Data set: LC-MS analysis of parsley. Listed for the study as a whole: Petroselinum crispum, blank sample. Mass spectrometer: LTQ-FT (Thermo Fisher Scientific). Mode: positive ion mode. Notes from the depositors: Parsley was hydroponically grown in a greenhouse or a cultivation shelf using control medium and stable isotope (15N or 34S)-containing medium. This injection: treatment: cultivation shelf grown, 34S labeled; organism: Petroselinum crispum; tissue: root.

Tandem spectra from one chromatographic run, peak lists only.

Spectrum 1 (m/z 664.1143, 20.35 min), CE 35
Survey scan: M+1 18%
strong (>30%): 524.1479 542.1074
medium (5-30%): 232.0986
weak (<5%): 428.2628

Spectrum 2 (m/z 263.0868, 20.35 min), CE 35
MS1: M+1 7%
strong (>30%): 227.9902 245.0492 246.0767
medium (5-30%): 147.0759 227.1962
weak (<5%): 134.0117 217.0254 218.1265

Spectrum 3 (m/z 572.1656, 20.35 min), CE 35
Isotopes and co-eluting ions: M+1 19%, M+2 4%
strong (>30%): 310.2820 553.0848 554.3873
medium (5-30%): 181.0875 318.0684 338.2820 358.2275 379.1978 380.0888 382.4078 403.3512 409.4936 420.4280 425.9516 427.4276 430.3694 457.2731 469.2193 471.4333 483.8763 527.1974 536.1456
weak (<5%): 164.0857 203.9530 239.0486 245.2645 275.1184 368.1353 375.2916 401.1877 442.3610 443.3402 463.5422 467.3162 511.3513 528.0668

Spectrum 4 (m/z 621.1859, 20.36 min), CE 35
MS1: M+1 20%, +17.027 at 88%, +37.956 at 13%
strong (>30%): 255.2862 269.0182 272.9775 280.1464 297.9522 322.2725 323.0972 327.3688 413.3735 416.0854 417.4085 418.7955 427.0497 428.8224 456.3217 488.8631 492.1070 527.4495 554.8437 576.9994 585.2773 602.4784 603.3526
medium (5-30%): 256.1774 359.3220 429.4525 435.4563 443.1330 470.3918 581.2626

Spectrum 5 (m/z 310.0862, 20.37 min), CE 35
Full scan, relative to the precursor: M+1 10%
strong (>30%): 180.9982
medium (5-30%): 164.0326 235.0369 292.1578
weak (<5%): 118.0384 145.9863 293.0849

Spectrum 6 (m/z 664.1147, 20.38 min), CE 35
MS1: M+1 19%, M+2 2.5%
strong (>30%): 524.1232 542.0934
medium (5-30%): 232.0485
weak (<5%): 410.1558 428.2271

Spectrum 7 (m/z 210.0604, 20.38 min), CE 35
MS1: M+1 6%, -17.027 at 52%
strong (>30%): 192.8335
medium (5-30%): 174.9457
weak (<5%): 182.0102

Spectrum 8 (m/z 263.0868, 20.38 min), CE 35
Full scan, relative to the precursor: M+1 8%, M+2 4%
strong (>30%): 227.9952 245.0418 246.0194
medium (5-30%): 147.0945 227.2207
weak (<5%): 130.0564 134.0470 217.0366 218.0570

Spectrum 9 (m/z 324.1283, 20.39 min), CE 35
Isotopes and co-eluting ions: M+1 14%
strong (>30%): 268.1747
medium (5-30%): 132.0993
weak (<5%): 212.1173 306.0964

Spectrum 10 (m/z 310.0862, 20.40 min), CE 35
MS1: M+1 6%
strong (>30%): 180.9709
medium (5-30%): 164.0093 235.0728 292.1087
weak (<5%): 117.9434 146.0245 247.0556 291.1053 293.1727

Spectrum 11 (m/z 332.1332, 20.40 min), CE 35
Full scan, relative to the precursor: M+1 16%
strong (>30%): 314.1856
medium (5-30%): 151.9947 170.0891
weak (<5%): 108.1015 136.0231

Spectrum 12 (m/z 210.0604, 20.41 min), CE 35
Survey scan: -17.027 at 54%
strong (>30%): 192.8599
medium (5-30%): 174.9088

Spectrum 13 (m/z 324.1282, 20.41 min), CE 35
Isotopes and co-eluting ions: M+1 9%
strong (>30%): 268.1155
medium (5-30%): 131.9979
weak (<5%): 212.0823

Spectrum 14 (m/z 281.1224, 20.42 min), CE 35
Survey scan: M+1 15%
strong (>30%): 130.0999 249.0378 257.9971 263.1187 272.0542 272.7452
medium (5-30%): 83.8684 164.8587 183.0834 189.0728 192.8467 197.2240 215.1727 216.1218 224.7811 235.0505 237.0833 240.0764 243.2734 245.2156 253.7858 264.1427 265.2686
weak (<5%): 109.0943 111.0581 130.9379 133.0861 159.0665 169.0963 179.1863 203.0293 208.9942 231.1689 236.0015 250.1248 253.1720

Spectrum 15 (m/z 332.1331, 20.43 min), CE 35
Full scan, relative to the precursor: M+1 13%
strong (>30%): 314.1975
medium (5-30%): 151.9879 170.0355
weak (<5%): 108.0154 136.0349

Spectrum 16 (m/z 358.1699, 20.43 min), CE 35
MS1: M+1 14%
strong (>30%): 258.8424 295.0843 340.7078
medium (5-30%): 114.9228 208.8618 229.1516 257.9171 339.9416
weak (<5%): 132.9611 144.8995 150.0306 162.8984 178.8580 208.1360 216.1032 226.0496 240.9366 276.8814 292.9265 298.2318 312.1004 339.1546

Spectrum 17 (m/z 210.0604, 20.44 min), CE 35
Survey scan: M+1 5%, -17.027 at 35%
strong (>30%): 192.8848
medium (5-30%): 174.9801

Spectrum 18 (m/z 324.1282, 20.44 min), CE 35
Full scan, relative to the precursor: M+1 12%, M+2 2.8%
strong (>30%): 268.2023
medium (5-30%): 132.0205
weak (<5%): 212.1420

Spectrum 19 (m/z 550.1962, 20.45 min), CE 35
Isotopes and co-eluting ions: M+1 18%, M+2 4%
strong (>30%): 417.4210 470.4389 488.0806 532.3107
medium (5-30%): 170.1404 173.0019 296.3109 298.3458 302.0905 318.1222 416.2693 506.1442 514.2626 533.0586

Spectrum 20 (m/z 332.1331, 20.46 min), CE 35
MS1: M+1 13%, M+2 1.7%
strong (>30%): 314.1817
medium (5-30%): 152.0845 170.0112
weak (<5%): 108.0709 136.0124

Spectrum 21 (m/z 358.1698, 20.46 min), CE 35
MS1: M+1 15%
strong (>30%): 258.9143 295.1102 340.7549
medium (5-30%): 114.9885 208.9496 258.2387
weak (<5%): 133.0347 150.1034 162.9437 178.8455 222.8944 226.0754 229.2359 241.0246 277.0745 293.2601

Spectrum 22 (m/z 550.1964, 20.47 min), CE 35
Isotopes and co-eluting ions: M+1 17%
strong (>30%): 231.1136 299.6780 313.1893 320.2587 325.2901 346.4250 388.3136 418.4883 446.3685 461.1417
medium (5-30%): 306.9411 421.1490

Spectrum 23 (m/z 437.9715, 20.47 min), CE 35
strong (>30%): 394.0186
weak (<5%): 348.1123 419.0205 419.9782

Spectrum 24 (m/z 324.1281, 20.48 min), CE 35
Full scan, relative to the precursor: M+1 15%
strong (>30%): 268.2042
medium (5-30%): 132.0937
weak (<5%): 212.0951

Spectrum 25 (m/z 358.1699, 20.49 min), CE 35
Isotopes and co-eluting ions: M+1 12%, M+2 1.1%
strong (>30%): 258.8930 294.9672 340.7677
medium (5-30%): 115.0112 208.9282 258.0549 294.3032 339.8603
weak (<5%): 132.9767 150.0629 162.8826 178.9821 226.1276 229.1975 241.0966 276.9688 293.2010 298.2751

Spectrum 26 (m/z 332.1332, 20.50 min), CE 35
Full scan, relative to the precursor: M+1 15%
strong (>30%): 314.2205
medium (5-30%): 152.0625 170.0521
weak (<5%): 108.0496 136.0294

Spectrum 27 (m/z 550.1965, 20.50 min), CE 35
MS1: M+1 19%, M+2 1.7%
strong (>30%): 202.9357 233.1908 283.2896 298.7664 319.2798 326.1707 387.0322 398.4258 417.2213 451.4429 461.1790 496.6827 533.2349
medium (5-30%): 231.9940 453.0685 531.3187 532.1281

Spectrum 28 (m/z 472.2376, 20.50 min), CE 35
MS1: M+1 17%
strong (>30%): 264.1086 274.2042 454.2717
medium (5-30%): 174.2202 221.0407 238.0506 295.0766 339.9210 368.0511 435.8621 453.4081
weak (<5%): 144.8382 204.1979 208.8577 210.0059 232.1497 251.2927 251.9961 256.0630 266.2501 277.0512 291.1329 333.0686 338.3463 340.9579 355.8511 370.0928 374.4540 388.1607 389.2395 390.2888 395.4708 418.9070 449.3029 455.5058 457.4799

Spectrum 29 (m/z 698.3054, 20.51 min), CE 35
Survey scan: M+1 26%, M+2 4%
strong (>30%): 568.2620 652.3531
medium (5-30%): 368.9500 596.2435 607.3024 668.0618 680.5413

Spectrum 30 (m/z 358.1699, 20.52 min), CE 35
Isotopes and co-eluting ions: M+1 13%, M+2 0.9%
strong (>30%): 258.8444 295.0150 340.7238
medium (5-30%): 115.0048 208.9873 258.0887 339.9219
weak (<5%): 127.0547 132.8379 145.0334 149.9843 162.9702 178.8524 226.0647 229.1739 240.9894 277.0495 339.2956

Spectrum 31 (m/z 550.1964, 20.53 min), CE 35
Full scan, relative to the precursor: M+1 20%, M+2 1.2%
strong (>30%): 305.9471 311.9688 358.0782 425.7322 508.5976 514.9251 532.6614
medium (5-30%): 186.1616 313.2105 322.0408 388.3534 463.2122 531.9412 540.4664

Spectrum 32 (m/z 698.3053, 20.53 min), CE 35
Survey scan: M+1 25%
strong (>30%): 425.0247 504.2451
medium (5-30%): 352.2662 380.0999 561.0692 608.5902

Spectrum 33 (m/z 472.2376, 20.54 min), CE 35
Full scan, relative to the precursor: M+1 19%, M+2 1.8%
strong (>30%): 264.2592 274.1022 454.2256
medium (5-30%): 173.9783 258.7769 295.0312 356.2549 368.0860 388.2471 426.0818 436.2001
weak (<5%): 161.9293 193.0580 205.0414 210.9921 215.1572 221.1653 223.1497 229.2326 238.1133 240.2239 251.1590 255.8681 262.0461 289.3151 301.2870 309.3347 324.2956 325.2018 339.8618 340.7148 358.2646 374.2345 408.9686 412.1736 427.8749

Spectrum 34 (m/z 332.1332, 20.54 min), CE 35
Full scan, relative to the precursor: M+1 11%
strong (>30%): 314.1682
medium (5-30%): 152.0828 170.0334
weak (<5%): 108.0461 136.0202

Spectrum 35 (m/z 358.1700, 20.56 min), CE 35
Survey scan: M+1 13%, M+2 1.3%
strong (>30%): 258.9629 295.1341 340.8273
medium (5-30%): 114.9815 208.8907 258.2536 339.8874
weak (<5%): 132.9461 144.9352 150.0688 163.0161 226.0465 229.0879 241.0569 257.1449 276.9776 338.7638

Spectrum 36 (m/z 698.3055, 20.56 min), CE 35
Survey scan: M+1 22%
strong (>30%): 294.8637 365.4348 680.2585
medium (5-30%): 506.0020

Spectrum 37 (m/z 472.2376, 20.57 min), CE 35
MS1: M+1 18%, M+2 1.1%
strong (>30%): 264.0961
medium (5-30%): 174.1285 221.1349 258.7673 274.0596 294.8983 339.8583 342.1328 436.1935 453.2343 454.3617
weak (<5%): 162.1837 205.2159 240.1339 240.9950 245.2488 256.2336 277.1439 338.4022 356.3781 367.9206 378.2421 395.1797 407.4068 425.4138 426.4509

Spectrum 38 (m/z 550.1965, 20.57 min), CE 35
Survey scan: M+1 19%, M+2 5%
strong (>30%): 256.1823 356.9553 368.2222 424.2635 487.9047 532.0899
medium (5-30%): 272.2202 294.7217 324.8688 387.8130 393.9440 505.5603

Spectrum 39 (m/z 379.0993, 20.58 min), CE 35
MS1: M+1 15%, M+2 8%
strong (>30%): 247.1245 361.1479
medium (5-30%): 134.1062 184.0739 249.0654 263.3030 274.2086 276.9622 289.0638 290.7247 307.1346 313.8362 319.0510 321.2009 331.2373 335.2550 343.1248 346.8834 372.1758
weak (<5%): 200.9761 207.0444 216.1903 220.2064 231.8141 250.0214 256.2814 264.9727 273.0905 304.0447 305.2042 317.3087 323.2649 332.2209 334.2161 342.1086 362.0445

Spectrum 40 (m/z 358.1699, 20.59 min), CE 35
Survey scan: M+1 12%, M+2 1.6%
strong (>30%): 294.9042 340.7829
medium (5-30%): 114.9117 208.8825 258.1657 258.9506 339.9947
weak (<5%): 132.9377 145.0432 150.0544 162.9267 178.8813 226.1194 240.9358 276.8750
